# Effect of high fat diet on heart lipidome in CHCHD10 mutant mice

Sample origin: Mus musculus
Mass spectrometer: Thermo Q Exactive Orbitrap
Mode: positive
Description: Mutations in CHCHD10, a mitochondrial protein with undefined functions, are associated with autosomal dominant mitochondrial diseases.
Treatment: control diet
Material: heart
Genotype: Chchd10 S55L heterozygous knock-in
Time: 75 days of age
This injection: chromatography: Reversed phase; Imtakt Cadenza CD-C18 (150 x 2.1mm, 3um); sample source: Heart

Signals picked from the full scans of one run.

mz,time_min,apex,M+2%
834.599,21.41,7.1e6,-
758.569,21.41,6.4e6,-
621.544,21.41,5.8e6,11
643.526,21.43,4.2e7,-
698.254,21.43,9.8e6,50
616.563,21.53,2.5e7,10
664.587,21.53,1.8e7,12
594.582,21.55,8.5e7,9
576.571,21.55,8.1e7,9
646.612,21.55,4.8e7,11
628.602,21.55,3.2e7,11
668.594,21.55,1.5e7,12
620.597,21.63,6.3e7,11
602.587,21.63,5.0e7,10
818.662,21.63,5.8e6,-
642.579,21.65,2.0e7,10
844.678,21.65,8.3e6,17
688.587,21.67,7.8e6,-
832.239,21.69,1.9e7,64
815.699,21.71,2.8e8,15
837.680,21.71,3.6e7,15
870.694,21.77,7.8e6,16
669.542,21.77,5.9e6,10
630.579,21.93,1.1e7,6
690.603,21.93,5.8e6,13
608.598,21.95,2.5e7,10
590.587,21.95,2.3e7,9
772.273,21.97,1.3e7,62
634.613,22.01,4.2e7,11
616.602,22.01,3.0e7,11
656.595,22.01,1.7e7,10
812.697,22.01,7.1e6,14
593.598,22.03,5.3e7,8
694.718,22.03,1.8e7,11
592.675,22.03,1.2e7,11
829.715,22.03,9.2e6,13
680.702,22.03,7.3e6,10
834.678,22.03,7.1e6,15
906.258,22.08,6.6e6,75
671.558,22.12,7.5e6,-
640.587,22.14,4.0e7,10
666.602,22.14,2.6e7,10
645.542,22.14,1.3e7,11
614.572,22.14,6.6e6,8
605.550,22.16,8.2e6,-
339.289,22.16,6.3e6,-
581.550,22.18,8.1e6,11
563.539,22.18,7.8e6,7
648.628,22.20,1.2e8,11
630.618,22.20,8.6e7,11
670.610,22.20,3.1e7,12
872.709,22.24,5.1e6,17
622.613,22.26,1.2e8,10
604.602,22.26,9.7e7,9
644.594,22.26,2.4e7,10
723.733,22.26,5.6e6,13
846.292,22.32,1.3e7,66
744.592,22.38,1.3e7,16
727.565,22.38,9.2e6,16
814.670,22.48,6.3e8,18
647.502,22.48,1.8e7,-
819.624,22.48,8.2e6,20
797.643,22.48,8.1e6,22
613.570,22.48,5.2e6,20
737.748,22.52,6.4e6,16
636.628,22.54,1.2e8,11
618.617,22.54,9.1e7,11
723.732,22.54,5.9e6,16
623.503,22.55,9.0e6,-
573.487,22.57,1.4e7,-
920.310,22.59,8.9e6,78
599.503,22.65,3.6e8,-
694.634,22.65,6.3e6,12
602.513,22.65,5.9e6,-
668.618,22.69,7.5e6,12
625.518,22.71,4.0e7,-
649.519,22.71,5.2e6,-
650.644,22.75,1.0e8,12
632.633,22.75,7.2e7,12
758.568,22.75,5.0e7,-
834.599,22.75,3.6e7,20
810.599,22.75,3.4e7,18
784.584,22.75,2.6e7,-
782.568,22.75,2.4e7,-
760.583,22.75,2.2e7,12
786.599,22.75,2.1e7,-
806.568,22.75,1.9e7,-
808.583,22.75,1.4e7,-
792.552,22.75,7.7e6,20
734.569,22.75,7.1e6,-
994.329,22.81,7.0e6,97
601.518,22.85,1.7e8,-
627.534,22.90,1.3e7,-
575.503,23.02,7.2e6,-
882.732,23.06,7.6e7,22
812.654,23.08,1.2e9,18
795.628,23.08,5.6e8,19
839.665,23.08,1.8e7,25
855.682,23.08,1.4e7,22
713.550,23.08,1.2e7,16
